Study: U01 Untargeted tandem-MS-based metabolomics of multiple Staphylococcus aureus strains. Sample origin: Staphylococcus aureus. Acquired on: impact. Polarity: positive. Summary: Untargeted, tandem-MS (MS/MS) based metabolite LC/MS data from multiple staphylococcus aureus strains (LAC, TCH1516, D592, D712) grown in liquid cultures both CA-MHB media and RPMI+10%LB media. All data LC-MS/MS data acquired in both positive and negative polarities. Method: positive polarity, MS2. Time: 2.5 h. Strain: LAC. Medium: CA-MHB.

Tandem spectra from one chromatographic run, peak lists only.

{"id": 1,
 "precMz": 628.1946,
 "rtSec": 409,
 "msms": {"223.064": 74,"225.045": 44,"267.000": 24,"281.051": 26,"285.012": 45,"299.061": 68,"355.071": 100,"356.072": 44,"357.068": 22,"371.100": 22}}

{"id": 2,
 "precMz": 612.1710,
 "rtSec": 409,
 "msms": {"167.054": 17,"223.062": 23,"225.062": 18,"281.049": 39,"285.009": 24,"299.061": 39,"300.060": 24,"355.068": 100,"356.070": 30,"357.066": 27}}

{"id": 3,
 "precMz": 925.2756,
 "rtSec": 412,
 "msms": {"223.062": 25,"341.021": 19,"355.069": 100,"356.069": 22,"357.070": 23,"359.029": 22,"371.099": 43,"429.089": 44,"431.087": 16,"445.120": 17}}

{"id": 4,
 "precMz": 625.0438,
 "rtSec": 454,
 "msms": {"393.972": 3,"415.971": 3,"455.985": 4,"475.992": 3,"477.990": 5,"540.006": 11,"541.011": 4,"558.018": 4,"622.028": 100,"623.032": 31}}

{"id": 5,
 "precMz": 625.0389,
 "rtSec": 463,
 "msms": {"393.970": 4,"415.973": 3,"455.989": 3,"475.994": 3,"477.989": 5,"540.006": 13,"541.010": 3,"558.016": 5,"622.029": 100,"623.032": 34}}

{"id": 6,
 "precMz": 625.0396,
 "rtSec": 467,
 "msms": {"393.969": 3,"413.977": 3,"455.987": 3,"475.992": 3,"477.989": 5,"540.006": 13,"541.008": 2,"558.014": 4,"622.027": 100,"623.031": 30}}

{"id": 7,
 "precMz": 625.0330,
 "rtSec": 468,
 "msms": {"393.969": 3,"413.977": 2,"455.988": 2,"475.992": 3,"477.987": 5,"540.007": 13,"541.010": 3,"558.015": 4,"622.028": 100,"623.032": 32}}

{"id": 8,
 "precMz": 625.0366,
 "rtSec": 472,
 "msms": {"393.971": 3,"455.990": 2,"475.996": 3,"477.988": 4,"540.006": 11,"541.010": 3,"558.018": 4,"622.028": 100,"623.032": 33}}

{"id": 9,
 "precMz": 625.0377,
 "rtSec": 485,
 "msms": {"331.953": 2,"393.973": 2,"455.988": 2,"475.996": 3,"477.988": 6,"540.006": 13,"541.010": 3,"558.019": 3,"622.029": 100,"623.032": 32}}

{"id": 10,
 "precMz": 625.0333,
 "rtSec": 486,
 "msms": {"393.972": 4,"455.986": 3,"475.994": 3,"477.990": 4,"540.007": 12,"541.006": 3,"558.018": 4,"622.029": 100,"623.032": 32}}

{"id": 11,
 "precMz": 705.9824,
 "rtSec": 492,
 "msms": {"139.098": 6,"172.885": 7,"248.898": 6,"375.059": 7,"541.670": 7,"564.927": 5,"602.031": 11,"622.018": 5,"644.011": 100,"645.008": 21}}

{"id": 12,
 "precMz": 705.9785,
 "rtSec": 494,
 "msms": {"176.062": 5,"392.901": 6,"496.823": 5,"602.029": 14,"622.039": 8,"642.858": 6,"644.009": 100,"645.020": 14,"646.026": 7,"705.975": 25}}

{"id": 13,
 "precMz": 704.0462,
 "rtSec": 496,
 "msms": {"86.096": 4,"372.844": 4,"453.800": 4,"582.054": 5,"602.024": 12,"643.905": 4,"643.936": 5,"644.010": 100,"645.019": 20,"646.023": 4}}

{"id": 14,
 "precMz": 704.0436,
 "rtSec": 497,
 "msms": {"84.084": 9,"354.007": 4,"499.848": 5,"602.020": 16,"622.030": 7,"639.991": 5,"643.936": 9,"644.011": 100,"645.026": 21,"685.970": 7}}

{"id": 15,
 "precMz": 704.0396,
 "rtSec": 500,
 "msms": {"342.068": 5,"404.844": 4,"486.703": 4,"570.350": 4,"582.020": 6,"590.959": 4,"602.017": 6,"644.009": 100,"645.009": 18,"686.031": 4}}

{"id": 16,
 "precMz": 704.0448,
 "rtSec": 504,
 "msms": {"294.056": 4,"320.849": 4,"453.921": 4,"456.007": 4,"477.998": 4,"528.822": 4,"602.037": 5,"622.026": 6,"644.011": 100,"645.023": 13}}

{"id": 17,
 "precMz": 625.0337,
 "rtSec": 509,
 "msms": {"393.971": 3,"413.977": 2,"455.988": 3,"475.996": 3,"477.988": 5,"540.006": 13,"541.011": 3,"558.017": 5,"622.029": 100,"623.031": 31}}

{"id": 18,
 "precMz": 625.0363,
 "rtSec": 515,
 "msms": {"393.971": 3,"475.992": 3,"477.990": 5,"540.006": 13,"541.008": 4,"558.019": 5,"622.029": 100,"623.032": 33}}

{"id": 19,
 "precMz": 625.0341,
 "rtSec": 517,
 "msms": {"393.970": 4,"413.978": 2,"455.985": 3,"475.993": 2,"477.991": 5,"540.005": 12,"541.008": 4,"558.016": 4,"622.027": 100,"623.031": 32}}

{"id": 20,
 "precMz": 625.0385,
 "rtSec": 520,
 "msms": {"393.973": 3,"413.977": 2,"455.988": 2,"475.993": 3,"477.991": 5,"540.006": 13,"541.010": 4,"558.017": 3,"622.029": 100,"623.031": 33}}

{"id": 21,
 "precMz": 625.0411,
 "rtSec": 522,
 "msms": {"393.970": 3,"455.990": 2,"475.996": 3,"477.990": 5,"540.006": 13,"541.008": 3,"558.016": 5,"622.029": 100,"623.031": 34}}

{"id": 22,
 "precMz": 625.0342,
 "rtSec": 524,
 "msms": {"393.972": 3,"415.973": 2,"455.988": 4,"475.993": 3,"477.991": 5,"540.005": 11,"541.011": 3,"558.016": 4,"622.028": 100,"623.031": 32}}

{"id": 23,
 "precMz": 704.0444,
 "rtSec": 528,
 "msms": {"116.002": 5,"187.068": 5,"332.960": 5,"370.770": 5,"485.392": 5,"492.873": 5,"601.997": 5,"602.040": 6,"644.006": 100,"645.006": 16}}

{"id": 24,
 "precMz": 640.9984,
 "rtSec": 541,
 "msms": {"311.187": 21,"400.965": 20,"409.824": 20,"448.185": 25,"462.829": 19,"480.178": 24,"530.907": 19,"582.011": 18,"602.016": 100,"603.028": 36}}
